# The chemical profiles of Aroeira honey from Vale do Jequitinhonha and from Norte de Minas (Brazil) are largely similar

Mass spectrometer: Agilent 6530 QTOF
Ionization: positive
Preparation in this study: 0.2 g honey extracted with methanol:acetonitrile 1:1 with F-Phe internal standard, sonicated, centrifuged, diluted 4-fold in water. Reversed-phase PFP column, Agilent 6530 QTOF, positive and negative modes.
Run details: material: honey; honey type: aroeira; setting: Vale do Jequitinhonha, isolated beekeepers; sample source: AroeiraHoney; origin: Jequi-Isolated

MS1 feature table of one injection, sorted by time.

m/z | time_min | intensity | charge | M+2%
191.107 | 9.93 | 1.5e3 | - | -
355.197 | 9.93 | 1.1e3 | - | -
153.137 | 9.93 | 9.1e2 | - | -
125.097 | 9.94 | 1.4e3 | - | -
122.127 | 9.94 | 1.1e3 | - | -
372.222 | 9.94 | 9.5e2 | - | -
465.199 | 9.94 | 9.2e2 | - | -
114.068 | 9.94 | 8.3e2 | - | -
241.945 | 9.95 | 2.8e3 | - | -
337.091 | 9.95 | 1.9e3 | 1 | -
308.112 | 9.95 | 1.2e3 | - | -
251.090 | 9.95 | 1.2e3 | - | -
363.112 | 9.95 | 9.9e2 | - | -
119.086 | 9.95 | 9.7e2 | - | -
360.108 | 9.95 | 1.6e3 | - | -
348.107 | 9.95 | 1.6e3 | - | -
134.893 | 9.95 | 1.2e3 | - | -
116.071 | 9.95 | 1.0e3 | - | -
111.010 | 9.95 | 9.9e2 | - | -
122.058 | 9.95 | 9.5e2 | - | -
104.108 | 9.95 | 9.4e2 | - | -
289.125 | 9.97 | 9.2e2 | - | -
124.113 | 9.97 | 8.4e2 | - | -
170.118 | 9.98 | 1.1e3 | - | -
272.126 | 9.98 | 8.8e2 | - | -
194.117 | 9.99 | 1.7e3 | - | -
391.157 | 9.99 | 1.3e3 | - | -
226.145 | 9.99 | 1.1e3 | - | -
255.270 | 9.99 | 8.9e2 | - | -
275.237 | 9.99 | 8.5e2 | - | -
399.156 | 10.00 | 1.1e3 | - | -
243.942 | 10.00 | 9.0e2 | - | -
384.156 | 10.01 | 1.6e3 | - | -
186.149 | 10.01 | 1.5e3 | - | -
233.136 | 10.01 | 9.2e2 | - | -
261.131 | 10.01 | 1.5e3 | - | -
333.188 | 10.01 | 1.1e3 | - | -
313.180 | 10.01 | 8.6e2 | - | -
215.128 | 10.02 | 1.2e3 | - | -
152.903 | 10.02 | 1.2e3 | - | -
116.932 | 10.03 | 1.6e3 | - | -
393.108 | 10.03 | 1.4e3 | - | -
289.164 | 10.03 | 1.1e3 | - | -
265.022 | 10.03 | 9.6e2 | - | -
391.286 | 10.03 | 9.4e2 | - | -
134.942 | 10.03 | 9.3e2 | - | -
244.943 | 10.04 | 1.9e3 | - | -
348.102 | 10.04 | 1.6e3 | - | -
499.145 | 10.04 | 1.4e3 | - | -
373.040 | 10.05 | 1.5e3 | - | -
111.047 | 10.05 | 1.3e3 | - | -
308.146 | 10.05 | 1.3e3 | - | -
122.130 | 10.05 | 1.1e3 | - | -
277.181 | 10.05 | 8.6e2 | - | -
193.931 | 10.05 | 8.5e2 | - | -
132.102 | 10.06 | 9.7e2 | - | -
179.071 | 10.06 | 1.8e3 | - | -
363.200 | 10.07 | 2.2e3 | - | -
123.117 | 10.07 | 1.0e3 | - | -
209.116 | 10.08 | 1.8e3 | - | -
255.116 | 10.08 | 1.1e3 | - | -
162.112 | 10.08 | 9.6e2 | - | -
350.102 | 10.08 | 9.6e2 | - | -
261.047 | 10.08 | 9.4e2 | - | -
351.169 | 10.08 | 8.4e2 | - | -
413.267 | 10.09 | 2.6e3 | - | -
383.099 | 10.09 | 2.5e3 | - | -
158.061 | 10.09 | 2.4e3 | - | -
206.082 | 10.09 | 2.4e3 | - | -
132.045 | 10.09 | 1.8e3 | - | -
255.111 | 10.09 | 1.3e3 | - | -
127.040 | 10.09 | 1.2e3 | - | -
265.026 | 10.09 | 1.2e3 | - | -
271.113 | 10.09 | 1.0e3 | - | -
150.092 | 10.10 | 2.2e3 | - | -
133.064 | 10.10 | 1.6e3 | - | -
231.080 | 10.10 | 1.5e3 | - | -
423.087 | 10.10 | 1.5e3 | 1 | -
136.079 | 10.10 | 1.4e3 | - | -
245.078 | 10.10 | 1.0e3 | - | -
367.075 | 10.11 | 1.9e3 | - | -
150.129 | 10.11 | 1.2e3 | - | -
133.066 | 10.11 | 1.2e3 | - | -
184.009 | 10.11 | 1.2e3 | - | -
136.076 | 10.11 | 1.2e3 | - | -
162.096 | 10.11 | 1.1e3 | - | -
126.948 | 10.11 | 9.9e2 | - | -
151.112 | 10.11 | 9.0e2 | - | -
321.123 | 10.11 | 8.7e2 | - | -
148.076 | 10.12 | 1.5e3 | - | -
146.061 | 10.12 | 1.4e3 | - | -
254.116 | 10.12 | 9.6e2 | - | -
238.145 | 10.12 | 9.4e2 | - | -
377.087 | 10.12 | 8.5e2 | - | -
300.125 | 10.12 | 2.1e3 | - | -
217.104 | 10.12 | 1.1e3 | - | -
273.094 | 10.12 | 1.0e3 | - | -
107.050 | 10.12 | 9.3e2 | - | -
104.107 | 10.12 | 9.3e2 | - | -
121.084 | 10.13 | 2.4e3 | - | -
459.282 | 10.13 | 1.9e3 | - | -
476.307 | 10.13 | 1.6e3 | - | -
425.170 | 10.13 | 1.2e3 | - | -
134.098 | 10.13 | 9.9e2 | - | -
111.090 | 10.13 | 9.9e2 | - | -
414.272 | 10.13 | 9.6e2 | - | -
232.029 | 10.13 | 9.2e2 | - | -
138.967 | 10.13 | 8.8e2 | - | -
333.188 | 10.14 | 2.2e3 | 1 | -
314.131 | 10.14 | 1.9e3 | - | -
149.062 | 10.14 | 1.5e3 | - | -
103.054 | 10.14 | 1.3e3 | - | -
227.111 | 10.15 | 2.6e3 | - | -
333.148 | 10.15 | 2.1e3 | - | -
215.125 | 10.15 | 1.5e3 | - | -
162.112 | 10.15 | 9.8e2 | - | -
273.130 | 10.15 | 8.8e2 | - | -
308.116 | 10.15 | 8.7e2 | - | -
110.070 | 10.16 | 1.5e3 | - | -
279.159 | 10.16 | 1.4e3 | - | -
200.108 | 10.16 | 1.1e3 | - | -
134.062 | 10.17 | 1.3e3 | - | -
310.123 | 10.17 | 9.8e2 | - | -
139.074 | 10.17 | 9.0e2 | - | -
309.205 | 10.17 | 8.3e2 | - | -
261.128 | 10.17 | 1.4e3 | - | -
137.060 | 10.18 | 9.9e2 | - | -
109.028 | 10.18 | 9.6e2 | - | -
317.154 | 10.18 | 8.8e2 | - | -
297.241 | 10.19 | 2.1e3 | - | -
303.147 | 10.19 | 1.6e3 | - | -
259.152 | 10.19 | 1.3e3 | - | -
213.071 | 10.19 | 9.8e2 | - | -
223.064 | 10.19 | 9.5e2 | - | -
313.176 | 10.19 | 9.5e2 | - | -
179.071 | 10.19 | 9.3e2 | - | -
273.098 | 10.19 | 8.7e2 | - | -
495.244 | 10.20 | 2.0e3 | - | -
127.074 | 10.20 | 1.3e3 | - | -
279.162 | 10.20 | 1.2e3 | - | -
353.153 | 10.20 | 1.1e3 | - | -
249.146 | 10.20 | 9.9e2 | - | -
120.908 | 10.20 | 9.7e2 | - | -
125.097 | 10.20 | 9.2e2 | - | -
122.970 | 10.20 | 9.0e2 | - | -
261.126 | 10.21 | 1.7e3 | - | -
150.122 | 10.21 | 1.3e3 | - | -
144.081 | 10.21 | 1.0e3 | - | -
233.139 | 10.21 | 9.7e2 | - | -
353.304 | 10.21 | 9.1e2 | - | -
204.981 | 10.21 | 8.9e2 | - | -
473.830 | 10.21 | 8.4e2 | - | -
420.156 | 10.22 | 2.4e3 | 1 | -
186.151 | 10.22 | 1.4e3 | - | -
309.125 | 10.22 | 1.1e3 | - | -
163.123 | 10.22 | 1.0e3 | - | -
350.101 | 10.22 | 1.0e3 | - | -
131.163 | 10.22 | 9.3e2 | - | -
315.157 | 10.23 | 1.8e3 | - | -
335.101 | 10.24 | 1.8e3 | - | -
382.149 | 10.24 | 1.2e3 | - | -
181.084 | 10.24 | 1.0e3 | - | -
279.158 | 10.24 | 9.5e2 | - | -
449.790 | 10.24 | 8.8e2 | - | -
211.133 | 10.25 | 2.5e3 | - | -
391.282 | 10.25 | 1.2e3 | - | -
324.123 | 10.26 | 1.2e3 | - | -
173.045 | 10.26 | 1.2e3 | - | -
365.107 | 10.26 | 1.0e3 | - | -
323.138 | 10.26 | 1.0e3 | - | -
349.181 | 10.26 | 1.0e3 | - | -
294.127 | 10.26 | 8.4e2 | - | -
165.128 | 10.27 | 1.2e3 | - | -
308.110 | 10.27 | 1.1e3 | - | -
122.056 | 10.27 | 1.1e3 | - | -
509.219 | 10.27 | 9.5e2 | - | -
338.095 | 10.28 | 1.2e3 | - | -
161.132 | 10.28 | 8.8e2 | - | -
263.114 | 10.28 | 8.2e2 | - | -
189.127 | 10.28 | 1.8e3 | - | -
119.086 | 10.28 | 1.7e3 | - | -
348.106 | 10.28 | 1.6e3 | - | -
121.101 | 10.28 | 1.4e3 | - | -
135.117 | 10.28 | 1.2e3 | - | -
127.073 | 10.28 | 1.1e3 | - | -
391.287 | 10.28 | 9.9e2 | - | -
149.097 | 10.29 | 2.8e3 | - | -
439.190 | 10.29 | 8.9e2 | - | -
477.820 | 10.29 | 8.9e2 | - | -
475.209 | 10.29 | 8.4e2 | - | -
262.113 | 10.29 | 8.2e2 | - | -
416.250 | 10.30 | 1.5e3 | - | -
166.959 | 10.30 | 1.1e3 | - | -
138.964 | 10.30 | 1.1e3 | - | -
164.928 | 10.30 | 9.0e2 | - | -
167.107 | 10.31 | 1.1e3 | - | -
355.173 | 10.32 | 2.5e3 | - | -
377.175 | 10.32 | 9.2e2 | - | -
227.105 | 10.33 | 2.7e3 | - | -
441.805 | 10.33 | 1.5e3 | - | -
